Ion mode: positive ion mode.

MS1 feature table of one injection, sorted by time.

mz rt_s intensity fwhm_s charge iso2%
128.036 238 4.1e0 5 - -
175.156 239 3.1e1 5 - -
130.975 239 2.9e1 15 - -
355.079 239 1.3e1 5 - -
341.145 239 9.1e0 6 - -
128.958 239 3.6e1 10 - -
111.523 239 5.1e0 5 - -
155.008 240 3.0e1 13 - -
143.967 240 1.0e1 3 - -
207.141 241 2.7e1 3 - -
652.819 242 4.4e1 3 - -
112.021 242 1.4e1 3 - -
159.978 242 5.1e0 3 - -
595.158 244 1.4e1 4 - -
901.168 244 1.3e1 2 - -
620.098 244 1.2e1 3 - -
604.114 244 9.1e0 4 - -
503.207 244 7.1e0 3 - -
728.242 245 3.4e1 2 - -
788.255 245 9.1e0 4 - -
201.016 245 1.6e1 10 - -
433.025 246 7.9e0 3 - -
128.954 246 3.6e1 4 - -
142.969 246 6.1e0 6 - -
611.164 247 3.2e1 7 - -
100.511 247 5.1e0 4 - -
155.010 248 2.6e1 3 - -
407.069 249 7.2e0 3 - -
619.086 249 3.8e1 4 - -
311.061 250 6.1e0 6 - -
1182.235 250 2.9e1 4 - -
588.168 250 2.4e1 2 - -
565.374 250 1.0e1 4 - -
145.935 251 7.1e0 8 - -
102.095 252 3.0e1 16 - -
159.108 252 2.1e1 7 - -
112.965 253 1.0e1 4 - -
757.235 253 1.0e1 2 - -
100.515 253 9.1e0 3 - -
758.271 253 6.1e0 5 - -
107.073 253 5.1e0 5 - -
352.192 254 5.1e0 3 - -
112.016 254 1.0e1 5 - -
111.024 255 3.0e1 22 - -
186.967 255 2.1e1 6 - -
110.022 255 1.2e1 8 - -
362.116 256 5.1e0 5 - -
633.135 257 2.7e1 3 - -
1242.266 257 4.1e1 4 1 -
115.970 257 1.3e1 6 - -
617.170 258 3.5e1 4 - -
100.512 260 1.2e1 10 - -
110.024 260 1.3e1 7 - -
169.982 260 1.0e1 7 - -
579.173 261 1.0e1 4 - -
143.965 261 9.1e0 11 - -
111.988 261 1.0e1 3 - -
536.236 263 4.3e1 5 - -
811.127 263 3.0e1 2 - -
518.232 263 2.7e1 4 - -
810.116 263 2.7e1 3 - -
771.254 264 2.5e1 4 - -
792.502 264 6.1e0 4 - -
801.215 265 1.9e1 3 - -
559.072 265 1.5e1 3 - -
628.629 265 1.1e1 4 - -
177.059 265 9.1e0 4 - -
149.956 265 5.1e0 4 - -
219.109 266 2.6e1 3 - -
145.974 266 4.1e0 5 - -
142.969 267 9.1e0 4 - -
155.014 268 3.4e1 3 - -
110.022 268 1.2e1 5 - -
593.151 268 1.2e1 6 - -
100.514 269 1.1e1 10 - -
114.974 269 1.1e1 3 - -
185.992 270 2.3e1 4 - -
736.749 270 1.9e1 3 - -
339.072 270 8.1e0 6 - -
145.936 271 9.1e0 12 - -
149.965 271 8.1e0 3 - -
715.150 271 3.5e1 4 - -
566.168 271 1.1e1 6 - -
211.095 272 7.1e0 4 - -
102.095 272 2.7e1 9 - -
434.132 273 4.1e1 4 - -
149.960 273 6.1e0 5 - -
158.008 274 1.2e1 6 - -
609.189 275 2.3e1 5 - -
185.993 275 1.6e1 9 - -
611.184 276 9.9e0 5 - -
112.970 276 6.6e0 3 - -
115.969 276 1.1e1 5 - -
201.018 277 2.3e1 6 - -
139.986 277 6.3e0 4 - -
114.977 278 9.1e0 7 - -
159.971 279 8.1e0 6 - -
323.139 279 4.2e1 3 - -
128.958 280 4.1e1 20 - -
787.232 281 3.7e1 3 - -
596.189 281 1.3e1 4 - -
155.009 282 3.5e1 8 - -
111.989 282 1.8e1 5 - -
112.018 283 1.7e1 6 - -
110.026 283 1.2e1 8 - -
156.975 283 7.1e0 3 - -
533.205 283 1.4e1 3 - -
158.003 284 1.1e1 5 - -
577.171 285 3.3e1 7 - -
655.213 286 2.3e1 5 - -
322.076 286 1.7e1 3 - -
626.311 286 1.4e1 4 - -
625.210 286 1.3e1 9 - -
115.968 286 1.1e1 11 - -
142.974 286 9.6e0 6 - -
112.967 287 8.6e0 7 - -
143.960 287 6.1e0 3 - -
139.971 288 1.1e1 3 - -
185.991 288 1.9e1 4 - -
110.022 288 1.5e1 3 - -
111.984 288 1.2e1 4 - -
207.071 289 4.3e1 3 - -
139.994 289 1.2e1 4 - -
828.706 290 9.1e0 3 - -
102.096 291 2.9e1 24 - -
803.776 291 2.3e1 4 - -
797.158 291 1.7e1 3 - -
211.137 291 1.2e1 5 - -
196.082 291 5.1e0 5 - -
1594.370 292 2.7e1 4 - -
763.207 292 1.8e1 4 - -
782.685 292 1.2e1 4 - -
1571.482 292 7.1e0 4 - -
1595.353 292 2.4e1 4 - -
786.217 292 1.1e1 3 - -
648.103 293 3.1e1 4 - -
413.078 293 2.6e1 6 - -
740.078 293 4.1e0 3 - -
114.977 293 7.1e0 5 - -
509.133 294 2.0e1 5 - -
169.981 294 1.0e1 5 - -
156.975 295 7.1e0 5 - -
142.963 295 6.1e0 5 - -
301.088 295 2.6e1 4 - -
186.962 295 2.0e1 9 - -
207.076 296 4.0e1 4 - -
130.972 296 4.0e1 28 - -
201.014 296 2.4e1 10 - -
355.127 297 2.8e1 5 - -
567.178 298 2.2e1 3 - -
185.992 298 1.4e1 3 - -
169.976 298 1.0e1 6 - -
258.902 299 5.1e0 4 - -
111.021 300 3.9e1 6 - -
595.178 300 3.2e1 4 - -
102.098 300 2.9e1 2 - -
115.971 300 1.4e1 4 - -
510.246 301 2.6e1 2 - -
625.273 301 1.7e1 3 - -
143.968 301 1.0e1 4 - -
371.211 302 2.2e1 3 - -
738.118 302 1.2e1 4 - -
236.936 302 5.1e0 5 - -
155.982 302 5.1e0 6 - -
569.320 303 3.3e1 4 2 -
655.201 303 2.1e1 2 - -
185.995 304 2.0e1 6 - -
100.513 304 1.3e1 4 - -
114.974 304 1.4e1 8 - -
112.021 306 1.8e1 21 - -
115.968 306 1.2e1 4 - -
142.972 306 1.0e1 4 - -
130.973 307 3.1e1 5 - -
112.963 307 1.1e1 6 - -
569.197 307 3.5e1 4 - -
110.022 308 1.9e1 29 - -
102.018 308 8.1e0 7 - -
169.984 308 9.1e0 4 - -
156.008 308 6.1e0 5 - -
191.147 309 1.5e1 5 - -
639.207 310 4.1e1 5 - -
201.015 310 2.4e1 5 - -
102.094 311 2.7e1 10 - -
774.257 311 7.8e0 6 - -
639.218 311 3.2e1 4 - -
185.989 311 2.0e1 8 - -
182.989 312 1.8e1 3 - -
100.512 312 1.1e1 12 - -
158.009 313 1.3e1 6 - -
186.965 313 2.1e1 7 - -
111.969 313 6.9e0 4 - -
263.987 314 2.5e1 3 - -
123.046 314 1.6e1 3 - -
139.967 314 8.1e0 6 - -
115.972 315 1.1e1 5 - -
550.254 315 2.8e1 8 - -
128.959 316 3.9e1 9 - -
142.965 316 8.1e0 7 - -
469.067 317 1.4e1 3 - -
829.192 317 4.1e1 4 - -
